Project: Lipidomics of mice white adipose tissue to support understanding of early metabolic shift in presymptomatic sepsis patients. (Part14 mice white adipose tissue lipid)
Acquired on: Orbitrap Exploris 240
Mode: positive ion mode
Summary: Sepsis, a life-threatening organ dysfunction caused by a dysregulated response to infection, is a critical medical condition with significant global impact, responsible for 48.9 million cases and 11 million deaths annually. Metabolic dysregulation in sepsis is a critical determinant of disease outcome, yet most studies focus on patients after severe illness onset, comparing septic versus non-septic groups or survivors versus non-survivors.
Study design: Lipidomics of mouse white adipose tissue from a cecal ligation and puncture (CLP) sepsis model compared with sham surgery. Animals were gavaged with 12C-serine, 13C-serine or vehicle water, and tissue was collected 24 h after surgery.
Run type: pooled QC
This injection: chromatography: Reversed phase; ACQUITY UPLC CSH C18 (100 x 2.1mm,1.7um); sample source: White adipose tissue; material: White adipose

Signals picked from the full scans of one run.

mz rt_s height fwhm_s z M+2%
685.187 392 2.9e7 7 1 49
723.143 392 1.2e7 9 1 58
728.230 392 8.2e6 7 1 -
595.137 393 1.1e8 7 1 40
744.260 393 1.6e7 10 1 47
707.169 393 1.3e7 10 1 52
651.146 393 1.0e7 7 1 43
563.074 393 1.0e7 7 1 42
579.106 393 8.5e6 7 1 35
756.554 396 7.1e7 7 1 13
912.197 397 1.1e7 22 1 70
646.481 398 1.1e7 5 1 10
744.554 398 1.1e7 7 1 12
690.544 398 9.2e6 7 1 9
782.569 400 1.6e7 10 1 15
703.575 401 1.5e8 7 1 12
696.497 401 2.8e7 6 1 11
836.199 406 8.5e6 6 1 63
806.569 408 5.7e7 8 1 19
706.538 412 8.6e6 9 1 12
832.585 420 7.9e6 14 - -
732.554 429 1.3e8 8 1 12
772.292 429 2.0e7 8 1 55
744.260 430 7.0e8 7 1 54
667.176 430 1.1e7 7 1 47
760.201 432 1.4e7 7 1 57
536.165 434 2.1e7 7 1 33
904.591 435 7.4e6 8 1 19
764.523 438 1.0e7 7 1 17
782.569 439 2.1e8 8 1 14
804.551 439 8.9e6 7 1 18
760.201 450 1.9e8 7 1 58
816.263 450 1.9e7 7 1 61
908.293 450 1.9e7 8 1 66
852.230 450 1.0e8 8 1 69
894.277 450 1.4e7 8 1 68
857.185 450 9.0e6 8 1 73
880.262 451 3.3e7 7 1 69
808.585 452 4.1e7 10 1 15
817.194 452 1.3e7 8 1 67
873.160 452 8.3e6 8 - -
836.199 452 1.1e7 7 1 67
758.569 456 3.5e8 9 1 13
790.575 456 8.9e6 8 1 14
780.551 456 8.8e6 8 1 -
776.232 458 1.2e8 7 1 57
741.195 458 7.2e7 7 1 57
804.264 458 2.2e7 9 1 61
669.156 458 1.4e7 8 1 47
797.162 459 7.4e6 8 1 61
819.281 459 7.3e6 9 1 41
781.187 460 7.2e6 7 1 57
700.234 469 1.8e8 7 1 52
728.266 469 1.1e7 6 1 50
430.380 469 8.5e6 9 1 4
784.585 471 1.0e8 10 1 14
740.522 471 1.0e7 8 1 14
852.230 471 9.8e6 8 1 70
969.319 480 8.3e6 10 1 -
967.319 480 1.8e7 10 - -
925.149 480 1.7e7 9 1 48
945.199 480 1.1e7 10 1 82
925.173 481 1.1e7 10 - -
926.171 481 1.1e7 10 1 -
924.271 482 2.3e9 10 1 78
202.078 482 3.3e7 8 - -
889.232 482 1.8e7 6 1 55
355.070 482 1.4e7 8 1 -
815.214 482 8.9e6 10 - -
299.062 482 8.6e6 10 - -
268.978 482 7.2e6 10 - -
980.333 482 6.0e7 10 1 81
966.316 482 1.9e7 10 - -
359.028 482 9.7e6 10 1 24
925.368 482 9.2e6 10 1 -
952.301 483 8.2e7 10 1 74
968.320 483 1.3e7 12 - -
203.086 483 9.7e6 8 - -
850.251 484 3.4e7 10 1 63
744.176 484 9.4e6 9 - -
745.174 484 8.2e6 8 1 -
743.174 484 1.2e7 9 - -
758.570 485 6.4e7 10 1 14
924.365 486 1.1e7 12 - -
766.538 486 9.7e6 8 1 -
716.559 487 9.1e6 10 - -
753.613 488 7.5e7 8 1 12
908.293 488 3.5e7 10 1 72
817.192 489 1.3e7 8 1 71
857.185 489 1.2e7 8 1 -
852.230 490 9.8e7 8 1 66
894.278 490 1.2e7 9 1 68
873.160 490 9.2e6 8 1 73
880.262 491 3.4e7 7 1 65
859.184 491 8.1e6 9 1 30
784.585 492 3.5e7 14 1 13
716.522 492 1.1e7 8 1 11
746.569 492 3.0e7 9 1 12
766.575 492 1.6e7 9 1 15
808.585 492 7.5e6 9 1 -
748.528 496 2.3e7 8 1 14
776.233 496 1.7e7 10 1 60
596.489 499 8.5e6 9 1 9
910.218 499 8.9e6 8 1 78
700.235 501 1.7e7 8 1 48
606.509 506 8.6e6 8 1 12
742.538 507 1.2e7 10 1 12
638.270 508 1.1e7 8 1 39
954.154 520 1.2e7 9 1 83
700.235 522 1.3e7 15 1 47
660.556 534 8.8e6 7 1 11
632.525 535 4.4e7 8 1 10
637.480 536 2.3e7 8 1 10
653.454 536 1.4e7 8 1 15
724.528 537 3.4e7 9 1 11
1104.171 537 1.7e7 11 1 102
810.601 538 9.0e6 10 1 18
731.606 540 8.6e6 10 1 -
834.601 542 2.1e7 10 1 16
891.212 542 8.4e6 9 1 72
928.249 542 8.0e6 10 1 29
1044.204 545 8.7e6 14 1 97
734.569 548 6.3e7 10 1 12
782.567 565 3.1e7 10 1 13
798.542 565 7.9e6 10 1 17
760.585 566 9.6e8 10 1 13
202.078 570 9.0e6 12 1 -
848.310 571 7.8e6 9 1 26
818.279 572 4.8e8 9 1 63
926.250 572 1.6e7 11 1 74
610.184 573 4.5e7 9 1 39
846.311 573 1.3e7 9 1 -
520.509 579 7.5e6 9 1 9
538.519 579 1.1e7 9 1 8
810.601 583 1.6e8 9 1 14
792.554 583 1.3e7 9 1 15
786.601 584 8.6e7 12 1 14
1104.170 585 8.2e6 10 1 102
922.218 589 2.6e7 8 1 69
834.220 589 7.7e7 9 1 70
890.283 589 7.8e6 9 1 77
894.187 590 1.4e8 9 1 77
936.234 590 1.1e7 10 1 77
950.249 591 8.8e6 9 1 81
582.509 594 8.4e6 9 1 9
786.601 607 4.0e8 10 1 13
808.583 607 1.3e7 9 1 -
1012.268 609 1.2e7 10 1 93
984.237 610 4.4e7 10 1 87
718.538 612 1.4e7 11 1 14
812.616 613 8.8e6 13 - -
629.454 615 1.7e7 9 1 13
608.525 615 6.7e7 9 1 9
613.480 615 3.1e7 8 1 9
1044.204 617 4.1e7 10 1 95
1100.266 617 9.7e6 9 1 104
863.252 621 7.6e6 8 1 -
862.251 622 7.6e6 10 - -
774.253 623 9.1e7 9 1 61
834.220 625 1.8e8 10 1 70
817.193 625 1.6e7 10 1 66
963.252 628 9.2e6 7 1 -
768.554 628 3.0e7 10 1 16
999.426 628 1.0e7 11 1 48
355.070 628 8.1e6 11 1 16
999.399 628 7.5e6 12 1 -
998.289 629 1.6e9 11 1 89
202.078 629 2.3e7 12 1 -
1019.218 629 9.1e6 11 1 93
1054.352 630 5.0e7 12 1 88
1040.334 630 1.5e7 12 1 85
999.153 630 1.1e7 11 1 51
965.250 630 9.2e6 7 1 31
999.180 630 8.7e6 10 1 52
359.029 630 7.7e6 10 1 21
1006.289 630 9.6e6 12 - -
1026.320 631 3.9e7 14 1 89
736.543 632 1.0e8 10 1 15
663.454 632 2.7e7 9 1 15
680.480 632 1.7e7 10 1 -
708.512 636 1.9e7 6 1 14
984.237 641 3.2e7 10 1 85
639.496 652 7.0e7 12 1 10
608.525 652 8.8e6 9 1 10
1257.006 652 7.9e6 10 1 16
634.541 653 3.8e8 9 1 10
655.470 653 3.4e7 13 1 16
617.514 653 1.4e7 9 1 11
676.588 653 1.1e7 12 1 11
834.220 653 2.2e7 10 1 67
662.572 654 2.8e7 10 1 11
1256.003 654 9.4e6 10 - -
774.601 654 1.0e7 11 1 -
744.554 655 2.8e7 9 1 -
812.616 656 1.0e7 10 1 15
752.559 656 7.5e6 10 1 12
1044.204 670 1.7e7 27 1 96
834.220 684 7.4e7 11 1 67
712.289 687 1.1e7 9 1 49
1044.204 707 1.2e7 17 1 95
